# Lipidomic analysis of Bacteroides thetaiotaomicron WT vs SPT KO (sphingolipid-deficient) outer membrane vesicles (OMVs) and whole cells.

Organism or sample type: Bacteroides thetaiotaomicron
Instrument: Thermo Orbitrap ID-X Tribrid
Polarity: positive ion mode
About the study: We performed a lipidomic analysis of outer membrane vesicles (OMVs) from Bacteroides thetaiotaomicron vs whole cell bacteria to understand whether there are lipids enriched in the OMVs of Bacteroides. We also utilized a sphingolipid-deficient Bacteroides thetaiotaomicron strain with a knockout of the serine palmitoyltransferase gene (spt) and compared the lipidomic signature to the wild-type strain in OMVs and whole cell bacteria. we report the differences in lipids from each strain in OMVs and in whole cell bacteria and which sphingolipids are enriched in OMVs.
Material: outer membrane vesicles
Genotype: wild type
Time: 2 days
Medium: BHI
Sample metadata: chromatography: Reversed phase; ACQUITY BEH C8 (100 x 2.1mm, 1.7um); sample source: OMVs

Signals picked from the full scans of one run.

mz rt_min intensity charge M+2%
590.426 4.53 4.1e6 1 5
271.154 4.53 1.7e6 1 -
438.343 4.53 1.6e6 1 3
419.277 4.53 4.4e5 1 -
458.348 4.54 2.8e7 1 4
502.374 4.54 1.5e7 1 5
441.321 4.54 4.4e6 1 4
482.369 4.54 2.1e6 1 3
485.347 4.54 6.3e5 1 5
526.395 4.54 1.9e6 1 5
570.421 4.54 1.5e6 1 6
614.448 4.55 1.1e6 1 6
658.474 4.55 6.5e5 1 7
312.326 4.56 2.1e6 1 2
531.274 4.67 7.5e5 1 -
644.495 4.67 5.1e5 1 9
688.521 4.67 3.5e5 1 10
600.468 4.68 6.8e5 1 6
556.442 4.68 8.2e5 1 6
424.364 4.69 1.6e6 1 3
468.390 4.69 1.5e6 1 4
428.337 4.73 5.1e5 1 -
384.311 4.73 4.1e5 1 -
512.416 4.74 1.2e6 - -
531.274 4.74 9.2e5 1 -
363.311 4.74 7.4e5 1 -
407.337 4.74 5.1e5 1 -
380.337 4.74 4.6e5 1 -
319.284 4.74 4.5e5 1 -
472.363 4.74 3.9e5 1 4
295.224 4.77 1.3e6 1 -
379.177 4.77 4.2e5 1 -
357.195 4.77 3.8e5 1 -
371.211 4.77 3.8e5 1 -
317.206 4.77 3.6e5 1 -
399.358 4.78 7.7e5 1 3
421.340 4.78 4.8e5 1 -
408.332 4.81 1.2e6 1 2
452.358 4.81 7.6e6 1 3
496.385 4.81 6.6e6 1 4
358.368 4.82 6.1e6 1 3
540.411 4.82 4.3e6 1 5
584.437 4.83 3.2e6 1 6
628.463 4.83 2.1e6 1 7
672.490 4.83 1.2e6 1 7
716.516 4.83 6.3e5 1 11
420.332 4.95 5.1e5 1 -
702.537 4.95 5.3e5 1 11
658.510 4.96 8.4e5 1 8
614.484 4.97 1.2e6 1 7
526.432 4.97 2.4e6 1 4
570.458 4.97 1.6e6 1 5
482.405 4.98 4.0e6 1 4
394.353 4.98 1.4e6 1 3
438.379 4.99 4.4e6 1 3
377.326 4.99 8.5e5 1 3
421.353 4.99 3.7e5 1 3
309.240 5.01 2.0e6 1 -
393.193 5.01 5.4e5 1 -
331.222 5.01 4.6e5 1 -
385.226 5.01 4.3e5 1 -
371.211 5.01 4.2e5 1 -
510.356 5.01 9.0e5 1 3
322.272 5.03 5.2e5 1 -
300.290 5.03 4.7e5 1 -
256.263 5.08 1.2e6 1 -
422.348 5.10 8.7e5 1 3
466.374 5.11 7.5e6 1 4
510.400 5.11 5.1e6 1 4
554.427 5.11 3.1e6 1 5
598.453 5.11 1.9e6 1 6
642.479 5.11 1.1e6 1 9
686.505 5.11 6.1e5 1 7
510.355 5.15 1.4e7 1 4
532.337 5.15 1.6e6 1 4
329.194 5.21 4.8e5 - -
349.166 5.22 7.8e5 1 -
313.205 5.23 8.5e5 1 -
281.179 5.23 8.3e5 1 -
523.403 5.23 6.4e5 1 -
363.182 5.23 5.2e5 - -
341.200 5.23 4.9e5 1 -
607.356 5.23 4.4e5 1 -
299.189 5.23 3.9e5 - -
659.287 5.23 3.2e7 1 8
659.789 5.23 1.3e6 1 -
727.275 5.23 1.3e6 1 10
425.153 5.23 5.2e5 1 -
411.137 5.23 5.0e5 1 -
613.373 5.23 4.0e5 1 -
1311.645 5.23 3.9e5 - -
417.154 5.23 3.6e5 1 -
654.332 5.24 1.8e8 1 8
637.305 5.24 1.1e8 1 7
695.359 5.24 1.7e7 1 8
972.482 5.24 1.2e7 2 -
1290.630 5.24 9.9e6 1 32
656.810 5.24 6.4e6 2 -
974.959 5.24 4.2e6 2 -
1295.586 5.24 3.2e6 1 30
1291.132 5.24 2.9e6 2 -
977.437 5.24 1.9e6 2 -
654.834 5.24 1.6e6 1 -
675.261 5.24 1.5e6 1 6
696.343 5.24 1.0e6 1 11
1331.657 5.24 1.0e6 1 30
1293.108 5.24 9.1e5 2 -
581.243 5.24 6.5e5 1 -
668.348 5.24 6.4e5 1 -
1273.604 5.24 6.2e5 1 35
1296.088 5.24 5.2e5 1 -
1293.643 5.24 4.8e5 - -
645.819 5.24 3.9e5 2 -
672.526 5.25 4.3e5 1 -
353.266 5.25 6.2e5 1 -
628.500 5.25 5.2e5 1 -
989.565 5.25 4.1e5 1 26
584.473 5.27 7.4e5 1 -
540.447 5.28 1.3e6 1 5
496.421 5.28 2.1e6 1 4
282.279 5.28 1.2e6 1 -
304.261 5.28 4.4e5 1 -
452.395 5.29 2.3e6 1 3
408.369 5.29 7.6e5 1 2
329.194 5.29 4.7e5 - -
391.342 5.29 3.6e5 1 -
427.390 5.39 5.0e5 1 -
408.309 5.55 1.5e6 1 3
228.196 5.55 6.9e5 1 -
250.178 5.55 3.5e5 1 -
301.211 5.63 6.2e5 1 -
295.194 5.64 1.1e6 1 -
363.182 5.64 1.0e6 1 -
551.435 5.64 9.2e5 1 6
573.417 5.64 6.2e5 1 6
327.221 5.64 6.2e5 1 -
377.198 5.64 5.8e5 1 -
635.387 5.64 5.0e5 1 6
355.216 5.64 4.6e5 1 -
641.404 5.64 4.1e5 1 9
475.297 5.65 2.1e7 1 5
497.279 5.65 8.2e6 1 5
492.324 5.65 5.7e6 1 4
533.350 5.65 2.6e6 1 5
519.261 5.65 2.5e6 1 4
949.587 5.65 2.0e6 1 20
419.235 5.65 1.8e6 1 3
591.404 5.65 4.3e5 1 7
363.172 5.65 4.3e5 1 -
555.332 5.65 3.7e5 1 -
971.569 5.66 9.9e5 1 17
408.308 5.70 7.4e5 1 3
228.196 5.70 5.1e5 1 -
284.295 5.72 4.1e5 1 -
349.271 5.85 3.7e5 1 -
310.310 5.89 5.3e5 1 -
381.298 5.91 4.3e6 1 3
341.305 5.91 3.8e5 1 -
377.198 5.92 4.9e5 1 -
309.210 5.93 4.7e5 1 -
523.340 5.93 4.1e5 1 6
368.425 6.01 6.2e5 1 -
413.266 6.09 2.9e6 1 3
391.284 6.09 1.2e6 1 3
336.326 6.11 5.8e5 1 -
358.308 6.11 5.9e5 1 4
393.298 6.19 7.8e5 1 2
371.316 6.19 6.5e5 1 3
654.332 6.21 1.2e6 1 7
659.287 6.21 7.0e5 1 7
391.213 6.35 4.9e5 1 -
323.226 6.35 4.6e5 1 -
546.488 6.53 9.3e5 1 7
568.470 6.53 3.6e5 1 8
338.342 6.56 4.2e7 1 3
360.324 6.56 1.7e7 1 2
675.676 6.56 4.9e6 1 12
697.659 6.56 2.6e6 1 11
321.315 6.56 1.9e6 1 3
303.305 6.56 3.8e5 1 -
778.632 6.56 1.8e6 1 15
622.444 6.60 1.9e7 1 7
644.426 6.60 1.3e6 1 6
293.175 6.68 4.6e5 1 -
457.272 6.71 8.1e5 1 7
441.298 6.72 1.7e7 1 4
419.316 6.72 1.5e7 1 4
859.606 6.72 6.5e6 1 17
854.651 6.72 4.6e5 1 18
275.164 6.73 3.5e5 1 -
594.413 6.88 4.7e5 1 5
873.622 6.88 3.7e5 1 20
455.313 6.91 3.1e6 1 5
433.331 6.91 1.8e6 1 4
481.425 6.95 5.4e5 1 6
822.503 7.07 8.2e5 1 13
817.548 7.07 4.6e5 1 15
340.357 7.12 1.3e6 1 3
362.339 7.12 4.3e5 1 -
608.429 7.19 1.9e6 1 6
503.302 7.19 9.9e5 1 -
447.347 7.21 4.3e5 1 96
489.334 7.21 6.3e5 1 11
366.373 7.22 7.3e5 1 -
670.468 7.22 4.3e5 1 11
388.355 7.22 3.6e5 1 -
469.329 7.23 6.8e5 - -
755.471 7.23 1.0e6 1 10
772.498 7.23 1.0e6 1 11
777.453 7.23 3.5e5 1 11
495.441 7.24 1.7e6 1 6
793.418 7.24 3.5e5 1 12
801.553 7.25 3.1e6 1 14
806.508 7.26 2.2e6 1 13
822.482 7.26 7.2e5 1 17
622.444 7.43 1.3e7 1 7
644.426 7.43 1.0e6 1 7
481.425 7.43 4.9e5 1 5
728.379 7.43 4.6e5 1 9
660.392 7.43 3.9e5 1 9
706.397 7.44 3.5e5 1 8
613.479 7.49 6.7e5 1 -
807.434 7.51 5.3e5 1 11
509.457 7.52 2.3e6 1 6
786.513 7.52 1.6e6 1 11
769.487 7.52 1.5e6 1 11
791.469 7.52 4.9e5 1 13
553.390 7.55 4.4e5 1 5
531.408 7.55 3.7e5 1 7
481.473 7.63 1.1e6 1 5
517.317 7.70 3.9e5 1 -
636.460 7.71 2.5e7 1 8
658.442 7.71 2.3e6 1 8
495.441 7.71 8.7e5 1 5
674.407 7.71 6.9e5 1 8
742.395 7.71 6.5e5 1 9
680.424 7.71 6.2e5 1 9
720.413 7.71 5.8e5 1 10
1271.913 7.71 3.8e5 1 33
507.402 7.75 6.0e5 1 7
523.472 7.76 3.3e6 1 6
627.495 7.76 3.0e6 1 7
800.529 7.76 2.6e6 1 12
783.502 7.76 2.2e6 1 10
821.449 7.76 7.5e5 1 10
805.484 7.76 7.3e5 1 13
649.477 7.76 4.3e5 1 7
652.515 7.85 8.5e5 1 9
540.462 7.89 5.0e5 1 -
650.476 7.98 3.0e7 1 8
672.458 7.98 2.9e6 1 8
509.457 7.98 9.1e5 1 6
688.423 7.98 8.6e5 1 9
756.410 7.98 8.0e5 1 8
694.440 7.98 7.3e5 1 8
734.428 7.98 6.1e5 1 11
1299.944 7.98 5.5e5 1 31
669.449 7.98 4.0e5 2 -
521.418 8.02 3.9e6 1 6
481.425 8.02 6.9e5 1 3
516.462 8.02 6.4e5 1 6
819.500 8.02 6.1e5 1 12
641.510 8.03 1.1e7 1 8
537.488 8.03 2.4e6 1 7
814.545 8.03 2.3e6 1 11
663.492 8.03 2.1e6 1 8
797.518 8.03 1.7e6 1 13
658.537 8.03 1.1e6 1 10
679.457 8.03 9.5e5 1 7
623.500 8.03 7.2e5 1 8
835.465 8.03 5.1e5 1 12
747.445 8.03 3.7e5 - -
567.557 8.17 6.2e5 1 9
509.504 8.18 1.2e7 1 6
531.486 8.18 2.9e6 1 5
676.491 8.19 3.5e5 1 -
554.478 8.21 1.1e6 1 7
702.438 8.22 8.8e5 1 8
523.472 8.22 8.3e5 1 7
708.455 8.22 7.0e5 1 8
748.444 8.22 6.2e5 1 9
683.465 8.22 3.9e5 2 -
664.491 8.23 3.2e7 1 9
686.473 8.23 3.0e6 1 8
1327.975 8.23 8.9e5 1 33
770.426 8.23 7.3e5 1 11
1319.010 8.23 4.2e5 1 33
762.461 8.23 3.6e5 1 15
655.526 8.23 1.0e7 1 9
677.508 8.23 2.5e6 1 7
672.552 8.24 1.3e6 1 8
495.441 8.24 1.2e6 1 6
693.473 8.24 9.3e5 1 9
637.515 8.24 6.1e5 1 12
828.560 8.24 3.9e5 1 12
761.460 8.24 3.5e5 - -
581.454 8.27 6.2e5 1 8
535.433 8.29 6.2e6 1 6
530.478 8.29 1.3e6 - -
1047.878 8.29 5.5e5 1 29
299.258 8.29 3.7e5 1 -
953.742 8.30 3.7e5 1 23
536.166 8.32 6.8e5 1 23
680.547 8.32 4.1e5 1 9
497.397 8.34 6.4e5 1 6
568.494 8.41 2.6e6 1 7
523.520 8.44 2.1e6 1 6
545.502 8.44 5.5e5 1 7
550.629 8.45 1.3e6 1 9
690.507 8.45 1.4e6 1 9
678.507 8.47 2.4e7 1 9
700.489 8.47 2.1e6 1 9
716.454 8.47 7.7e5 1 9
784.442 8.47 6.6e5 1 10
722.471 8.47 5.9e5 1 8
762.460 8.47 5.7e5 1 10
1356.007 8.47 5.3e5 1 37
537.488 8.47 5.2e5 1 7
669.542 8.54 1.2e6 1 10
473.399 8.54 4.7e5 1 5
490.426 8.54 3.8e5 1 -
549.449 8.55 7.3e6 1 6
544.494 8.55 2.1e6 1 6
509.457 8.55 1.3e6 1 6
923.689 8.56 3.9e5 1 25
313.274 8.56 3.7e5 1 -
451.357 8.57 3.4e6 1 11
473.339 8.57 2.6e6 1 5
515.413 8.58 1.2e6 1 5
532.440 8.58 9.0e5 1 5
537.395 8.59 1.4e6 1 6
575.341 8.66 4.7e5 1 -
692.523 8.68 6.7e6 1 9
714.505 8.68 6.0e5 1 -
537.535 8.69 1.4e8 1 7
559.517 8.69 3.1e7 1 6
1074.063 8.69 7.7e6 1 28
595.589 8.69 4.4e6 1 6
1096.045 8.69 4.2e6 1 31
282.280 8.69 6.2e5 1 -
977.826 8.70 7.3e5 1 26
575.491 8.70 6.3e5 1 -
683.557 8.73 1.3e6 1 10
609.486 8.76 7.0e5 1 9
558.510 8.78 2.1e6 - -
523.472 8.78 1.1e6 1 7
299.258 8.78 6.8e5 1 -
1103.941 8.78 5.0e5 1 29
563.465 8.79 7.0e6 1 7
981.773 8.79 3.9e5 1 26
754.620 8.80 6.9e5 1 12
563.551 8.87 7.2e5 1 -
663.517 8.90 3.9e5 1 9
780.635 8.91 8.6e5 1 14
718.539 8.91 6.3e5 1 11
551.551 8.93 6.4e6 1 7
573.533 8.93 2.0e6 1 6
706.538 8.95 9.2e5 1 11
537.488 9.02 7.1e5 1 9
577.481 9.03 6.4e6 1 7
572.525 9.03 1.9e6 - -
995.789 9.03 3.5e5 1 24
610.184 9.04 1.7e6 1 31
1005.857 9.16 1.1e6 1 19
565.567 9.17 2.7e8 1 8
587.549 9.17 5.1e7 1 7
1130.126 9.17 2.6e7 1 33
1152.108 9.17 1.2e7 1 35
623.620 9.17 8.8e6 1 8
310.311 9.17 7.4e5 1 -
566.543 9.17 7.2e5 - -
282.280 9.17 5.4e5 - -
338.909 9.17 3.8e5 - -
603.523 9.18 9.9e5 1 -
566.596 9.18 4.2e5 - -
1118.019 9.20 9.7e5 1 32
591.496 9.21 6.9e5 1 7
586.541 9.21 4.2e5 - -
548.504 9.21 2.9e7 1 8
553.459 9.21 1.4e7 1 8
475.415 9.21 6.3e6 1 5
419.352 9.21 2.7e6 1 4
569.433 9.21 1.3e6 1 5
531.477 9.21 9.9e5 1 8
971.768 9.21 5.0e5 1 29
1083.929 9.21 4.3e5 1 31
1215.906 9.26 3.5e5 1 36
663.454 9.27 1.4e7 1 11
685.436 9.27 4.2e6 1 10
680.481 9.27 3.2e6 1 11
721.507 9.27 7.1e5 1 14
591.583 9.33 7.8e5 1 9
691.549 9.34 5.9e5 1 10
617.388 9.36 9.9e5 1 12
579.582 9.39 5.9e6 1 8
601.564 9.39 1.9e6 1 8
631.554 9.59 8.1e5 1 -
1033.888 9.59 6.3e5 1 24
594.572 9.59 4.4e5 - -
593.598 9.60 1.4e8 1 9
